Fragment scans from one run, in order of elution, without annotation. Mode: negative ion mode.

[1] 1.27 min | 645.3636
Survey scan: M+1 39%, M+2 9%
strong (>30%): 87.0554 129.0661 144.0773 225.1609 256.1103 274.1205 404.1942 645.3619
medium (5-30%): 73.0398 140.0710 146.0610 200.0720 276.1364 385.2473

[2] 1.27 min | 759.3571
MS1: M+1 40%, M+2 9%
strong (>30%): 68.9947 112.9847
weak (<5%): 126.0843 215.0868 316.7936 464.2195 616.6116 622.5247

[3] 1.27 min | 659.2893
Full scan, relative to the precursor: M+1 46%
strong (>30%): 531.3004
medium (5-30%): 112.9848 532.3051
weak (<5%): 60.9199 68.9948 96.9592 368.2271 477.4117 488.3148

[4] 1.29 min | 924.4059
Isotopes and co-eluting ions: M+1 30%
strong (>30%): 531.3011
medium (5-30%): 96.9593
weak (<5%): 68.9950 70.0712 73.0878 112.9848 254.1000 326.0454 354.1420 427.8672 465.0192 532.3079 612.7870

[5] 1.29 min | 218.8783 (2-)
strong (>30%): 88.0395 146.0816
medium (5-30%): 60.9249 71.0128 89.0429 133.0653 145.0615 147.0846 173.0606 174.9893 175.0374 190.9894 191.0714 198.9980

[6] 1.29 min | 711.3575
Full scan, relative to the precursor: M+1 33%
strong (>30%): 68.9947 112.9848
medium (5-30%): 531.2992
weak (<5%): 60.9200 63.9721 160.9391 286.1280 429.6779

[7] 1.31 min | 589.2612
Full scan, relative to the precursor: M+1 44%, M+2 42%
strong (>30%): 531.3007
medium (5-30%): 515.3045 589.2581
weak (<5%): 96.9590

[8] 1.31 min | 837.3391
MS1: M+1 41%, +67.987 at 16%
strong (>30%): 531.3007
medium (5-30%): 112.9850 135.0302 267.0740 532.3040
weak (<5%): 60.9235 68.9948 96.9593 454.2675 837.3298

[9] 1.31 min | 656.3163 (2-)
strong (>30%): 531.3008
medium (5-30%): 60.9200 68.9947 112.9849 189.2308 301.6583
weak (<5%): 56.9987 102.0246 107.8160 124.0057 134.8204 170.6646

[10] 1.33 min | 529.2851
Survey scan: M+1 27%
strong (>30%): 529.2839
medium (5-30%): 96.9592
weak (<5%): 60.9234 60.9265 288.1723 301.7090 380.8060 487.9655

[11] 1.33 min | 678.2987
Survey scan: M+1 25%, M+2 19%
strong (>30%): 531.3008
medium (5-30%): 124.0065 515.3051 678.2985
weak (<5%): 96.9588

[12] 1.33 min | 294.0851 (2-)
strong (>30%): 178.0367 234.0634
medium (5-30%): 59.0128 192.0387 206.0683 207.0397 216.0525 294.0850
weak (<5%): 136.0145 150.0415 164.0458 189.0416 191.0586 217.0371

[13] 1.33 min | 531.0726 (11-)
strong (>30%): 531.3010

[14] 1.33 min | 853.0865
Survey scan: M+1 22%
strong (>30%): 531.2999 853.0875
medium (5-30%): 60.9204 68.9945 69.9337 99.0080 112.9846 213.0151 337.9880 396.1176 532.3035 653.5366 701.8778 729.7681

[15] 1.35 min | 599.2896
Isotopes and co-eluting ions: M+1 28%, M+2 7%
strong (>30%): 531.3006
medium (5-30%): 215.0782
weak (<5%): 60.9052 96.9591 515.3069

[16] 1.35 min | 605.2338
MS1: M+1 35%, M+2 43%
strong (>30%): 531.3008
medium (5-30%): 215.0320 215.0586 605.2328
weak (<5%): 96.9591

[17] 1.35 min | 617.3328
strong (>30%): 130.0865 531.3007 533.3028 617.3322
medium (5-30%): 87.0555 96.9593 112.9850 129.0663 215.9451 217.0987 229.1554 242.1878 347.1742 357.2158

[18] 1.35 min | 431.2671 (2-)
strong (>30%): 89.0235 188.1192 231.0748 232.1091
medium (5-30%): 57.0334 59.0129 87.0077 113.0599 131.0483 134.0352 154.1233 187.0973 199.0370 249.1363

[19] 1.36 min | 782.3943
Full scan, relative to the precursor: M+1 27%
strong (>30%): 68.9947 112.9847
medium (5-30%): 60.9199 60.9228 124.0067 506.7011 531.2953 701.7867
weak (<5%): 423.1867 504.8719

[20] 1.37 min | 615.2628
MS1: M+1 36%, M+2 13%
strong (>30%): 531.3007
medium (5-30%): 215.1385
weak (<5%): 96.9591

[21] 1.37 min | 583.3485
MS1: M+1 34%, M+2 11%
strong (>30%): 130.0867 285.1577 583.3478
medium (5-30%): 129.0662 172.1094 199.1819 243.1469 270.2184 327.2410 371.2306 515.3062
weak (<5%): 60.9257 87.0553 314.2109

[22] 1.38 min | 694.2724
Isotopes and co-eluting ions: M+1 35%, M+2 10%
strong (>30%): 531.3004
medium (5-30%): 96.9594 124.0069
weak (<5%): 60.9245

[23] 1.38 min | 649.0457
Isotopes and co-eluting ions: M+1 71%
strong (>30%): 649.0440
medium (5-30%): 191.9742 353.0221 386.0195 435.0232
weak (<5%): 112.9847 176.0711 213.0140 257.0130 275.0243 380.0338 436.0288 531.2994 629.0370

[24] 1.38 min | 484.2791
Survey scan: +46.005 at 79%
strong (>30%): 129.0663 243.1464 285.1574
medium (5-30%): 73.0396 87.0554 137.0708 140.0712 169.0979 172.1084 183.1136 196.1460 225.1358 299.2089 484.2786

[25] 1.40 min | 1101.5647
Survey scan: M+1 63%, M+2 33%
strong (>30%): 531.3005
medium (5-30%): 1101.5613
weak (<5%): 96.9591 301.7074 703.2486

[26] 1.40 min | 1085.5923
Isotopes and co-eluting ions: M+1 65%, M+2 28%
strong (>30%): 531.3007
medium (5-30%): 515.3081 1085.5906
weak (<5%): 96.9592 532.3058

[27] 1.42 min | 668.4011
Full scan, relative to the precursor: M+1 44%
strong (>30%): 98.0240 183.1138 200.1398 239.1518 243.1471 257.1625 285.1568 469.2776 668.3998
medium (5-30%): 60.9246 129.0660 129.1021 252.2085 456.2809

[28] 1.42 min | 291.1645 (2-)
strong (>30%): 79.9564 291.1644
medium (5-30%): 80.9642
weak (<5%): 64.9692 113.0965 129.0914 146.0815 215.1366 215.1633 227.2014

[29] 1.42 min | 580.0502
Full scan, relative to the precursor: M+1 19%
strong (>30%): 580.0500
medium (5-30%): 367.0353
weak (<5%): 59.9100 219.2385 219.2629 275.8333 281.2376 318.9480 347.2602 471.0246 491.0420 540.0367 559.0354 560.0477

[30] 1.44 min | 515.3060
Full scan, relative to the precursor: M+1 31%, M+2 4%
strong (>30%): 515.3056
medium (5-30%): 96.9591
weak (<5%): 216.6723

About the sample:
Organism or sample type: Danio rerio
Acquired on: Thermo Q Exactive HF-X Orbitrap
Time: 4 weeks
Method: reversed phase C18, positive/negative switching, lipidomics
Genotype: wild type
Material: muscle
Run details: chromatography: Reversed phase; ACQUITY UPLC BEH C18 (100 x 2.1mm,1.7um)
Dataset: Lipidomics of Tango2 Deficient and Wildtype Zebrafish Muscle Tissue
